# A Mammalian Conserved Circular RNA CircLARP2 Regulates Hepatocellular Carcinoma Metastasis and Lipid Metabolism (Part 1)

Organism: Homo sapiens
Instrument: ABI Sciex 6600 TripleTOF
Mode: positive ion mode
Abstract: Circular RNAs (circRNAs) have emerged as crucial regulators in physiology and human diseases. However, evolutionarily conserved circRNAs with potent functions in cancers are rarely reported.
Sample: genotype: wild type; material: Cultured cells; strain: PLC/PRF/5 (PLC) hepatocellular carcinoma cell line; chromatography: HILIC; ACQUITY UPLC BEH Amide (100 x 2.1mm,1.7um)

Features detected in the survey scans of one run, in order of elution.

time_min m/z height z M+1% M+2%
4.49 258.073 1.0e5 1 13 -
4.49 296.028 3.0e4 1 14 18
4.50 220.117 1.9e5 1 13 2
4.50 197.019 5.6e4 1 10 7
4.51 256.093 1.3e5 - - -
4.51 473.221 3.6e4 1 31 13
4.51 138.054 3.2e4 1 12 -
4.51 240.120 2.3e4 - - -
4.52 218.138 3.6e6 1 11 -
4.52 435.268 5.7e4 1 27 5
4.52 204.085 4.1e4 1 13 -
4.53 159.065 8.9e4 1 10 -
4.55 242.098 2.6e4 - - -
4.57 260.052 1.5e5 1 10 -
4.57 244.078 4.2e4 1 8 2
4.58 568.287 2.8e4 1 31 -
4.60 150.057 1.9e5 1 6 4
4.60 133.031 1.6e5 1 6 4
4.60 104.052 5.1e4 - - -
4.63 137.070 3.8e5 1 6 -
4.64 120.101 3.8e4 1 8 -
4.70 84.043 5.0e4 1 5 -
4.70 145.049 3.2e4 1 7 -
4.71 162.074 2.7e5 1 6 1
4.71 130.049 9.6e4 1 6 -
4.71 116.070 7.2e4 1 7 -
4.74 222.012 3.7e4 1 8 8
4.75 237.986 3.0e5 1 5 12
4.75 437.010 4.4e4 - - -
4.76 237.988 2.8e5 1 6 13
4.76 225.969 4.2e4 1 7 18
4.77 433.939 6.4e4 1 11 24
4.77 176.874 5.7e4 1 1 21
4.77 335.963 5.5e4 - - -
4.77 727.869 2.9e4 1 15 53
4.77 629.891 2.7e4 - - -
4.81 822.774 4.1e4 1 21 60
4.82 626.823 6.3e5 1 10 47
4.82 528.846 5.9e5 1 9 39
4.82 430.869 1.7e5 - - -
4.82 432.866 6.2e4 - - -
4.82 630.817 5.8e4 1 13 15
4.82 724.797 5.4e4 1 22 60
4.82 532.841 3.8e4 - - -
4.83 234.916 2.0e6 - - -
4.83 332.893 1.2e6 1 5 -
4.83 136.939 7.9e5 - - -
4.84 531.845 2.2e4 - - -
4.85 336.888 2.8e4 1 10 9
4.87 487.923 5.4e4 1 13 37
4.87 740.935 3.6e4 1 27 59
4.87 781.853 2.6e4 1 20 60
4.87 349.028 2.5e4 1 22 26
4.87 747.873 2.4e4 1 40 65
4.88 257.992 4.4e5 1 8 12
4.88 193.997 4.3e5 1 5 14
4.88 236.914 3.7e5 1 5 7
4.88 334.891 3.0e5 - - -
4.88 389.950 2.6e5 1 9 28
4.88 291.973 2.4e5 1 8 21
4.88 683.880 2.2e5 1 16 50
4.88 585.903 1.7e5 1 13 42
4.88 138.938 1.0e5 1 3 -
4.88 453.943 8.1e4 1 16 30
4.88 589.877 7.9e4 1 18 46
4.88 235.919 6.6e4 - - -
4.88 487.927 5.4e4 1 13 37
4.88 447.006 3.3e4 - - -
4.88 355.968 2.9e4 1 25 27
4.88 642.958 2.5e4 1 24 51
4.88 511.000 2.2e4 1 23 33
4.89 295.947 8.1e4 1 12 23
4.89 687.858 4.6e4 1 19 47
4.89 393.923 3.4e4 1 16 27
4.89 646.932 2.2e4 1 19 49
4.90 491.899 3.2e4 - - -
4.91 165.053 3.2e4 1 19 -
4.92 182.080 4.0e4 - - -
4.92 136.075 2.9e4 1 10 -
4.92 299.909 2.1e4 1 9 27
4.93 201.933 2.4e4 - - -
4.96 242.078 3.5e5 1 9 7
4.96 340.054 4.0e4 1 14 17
4.97 183.004 1.1e5 1 7 8
4.98 204.123 2.8e5 1 10 1
4.98 681.862 2.2e4 - - -
4.98 583.886 2.2e4 - - -
4.99 289.959 6.5e4 1 7 -
4.99 387.933 6.1e4 1 10 -
4.99 316.919 4.9e4 - - -
5.00 191.981 3.2e5 1 4 -
5.00 218.942 7.0e4 - - -
5.00 371.960 6.1e4 - - -
5.02 411.028 9.1e4 1 13 -
5.02 427.003 4.7e4 - - -
5.02 329.025 4.2e4 - - -
5.02 300.945 3.3e4 1 7 -
5.02 273.984 2.1e4 - - -
5.03 116.070 2.2e5 1 5 -
5.03 176.008 2.1e5 1 6 6
5.03 395.055 1.5e5 1 12 11
5.03 70.064 1.1e5 1 5 -
5.03 265.111 8.7e4 1 14 -
5.03 450.095 5.5e4 - - -
5.03 313.052 4.9e4 - - -
5.03 657.037 3.5e4 1 22 25
5.03 519.990 3.0e4 - - -
5.03 122.071 2.9e4 1 9 -
5.03 575.033 2.8e4 - - -
5.03 614.099 2.3e4 - - -
5.03 630.075 2.2e4 1 23 -
5.04 379.082 2.3e5 1 13 -
5.04 340.013 2.1e5 1 10 -
5.04 297.079 7.1e4 - - -
5.04 641.062 6.8e4 1 20 16
5.04 504.017 5.7e4 - - -
5.04 434.121 5.3e4 - - -
5.04 680.131 5.1e4 1 23 18
5.04 696.103 4.1e4 - - -
5.04 559.060 3.7e4 - - -
5.04 355.986 3.5e4 - - -
5.04 601.993 3.4e4 1 19 -
5.04 598.126 2.8e4 - - -
5.04 723.064 2.5e4 - - -
5.04 546.952 2.2e4 - - -
5.04 735.170 2.1e4 - - -
5.05 324.040 7.1e5 1 8 -
5.05 160.034 5.5e5 1 5 -
5.05 284.971 1.6e5 1 6 8
5.05 625.091 1.5e5 - - -
5.05 586.022 9.9e4 1 16 12
5.05 202.969 8.4e4 1 5 8
5.05 543.086 6.8e4 - - -
5.05 707.093 5.2e4 1 24 10
5.05 789.093 3.8e4 1 24 -
5.05 226.044 3.1e4 1 16 -
5.05 668.021 3.0e4 1 22 16
5.05 871.097 2.8e4 1 24 11
5.05 750.024 2.7e4 1 24 17
5.07 570.048 4.2e5 1 14 5
5.07 488.046 2.1e5 1 12 5
5.07 652.051 1.6e5 1 17 7
5.07 530.979 1.2e5 1 14 9
5.07 448.976 7.9e4 1 12 11
5.07 242.036 4.6e4 - - -
5.07 406.041 4.5e4 1 13 -
5.07 326.053 2.2e4 - - -
5.08 734.054 1.2e5 1 20 7
5.08 816.057 7.5e4 1 23 9
5.08 898.058 7.4e4 1 22 10
5.08 612.979 4.6e4 1 16 -
5.08 694.983 3.7e4 1 16 12
5.08 980.060 3.6e4 1 28 12
5.08 1062.064 2.7e4 1 32 12
5.08 366.974 2.6e4 1 14 14
5.08 858.989 2.2e4 1 29 15
5.09 776.985 2.4e4 1 25 -
5.12 104.991 3.7e5 - - -
5.12 584.025 1.4e5 1 18 -
5.12 338.019 1.3e5 1 10 -
5.12 666.027 1.0e5 1 20 6
5.12 748.032 8.2e4 1 21 -
5.12 174.013 6.6e4 - - -
5.12 420.020 5.7e4 1 14 -
5.12 830.034 5.7e4 1 21 -
5.12 912.038 4.6e4 1 34 -
5.12 277.996 4.0e4 1 7 -
5.12 606.005 3.2e4 - - -
5.12 994.037 2.6e4 1 31 -
5.12 770.010 2.4e4 1 22 -
5.14 502.021 1.1e5 1 17 -
5.14 256.017 3.4e4 - - -
5.14 524.003 2.9e4 1 17 -
5.14 688.007 2.8e4 1 27 -
5.14 877.521 2.2e4 - - -
5.15 516.007 5.3e5 1 20 -
5.15 352.003 3.6e4 1 26 -
5.16 599.010 5.8e4 1 16 6
5.17 843.515 5.4e4 - - -
5.17 271.001 5.2e4 1 7 -
5.17 761.512 3.8e4 1 16 -
5.17 720.512 3.4e4 2 53 -
5.17 602.036 2.8e4 - - -
5.18 844.019 2.3e5 1 28 -
5.18 762.018 1.9e5 - - -
5.18 1090.028 6.4e4 - - -
5.18 802.515 6.0e4 - - -
5.18 435.006 5.1e4 - - -
5.18 927.023 3.6e4 1 20 -
5.18 1131.021 2.1e4 1 18 -
5.18 1034.354 2.1e4 - - -
5.19 802.014 1.4e5 1 17 -
5.19 1048.523 4.8e4 - - -
5.19 1130.525 3.8e4 1 22 -
5.20 679.012 1.7e6 1 13 -
5.20 1009.025 3.3e4 1 26 -
5.21 1089.024 2.6e5 - - -
5.21 884.018 1.4e5 1 21 -
5.22 925.020 7.3e5 1 18 -
5.22 1007.022 5.9e5 - - -
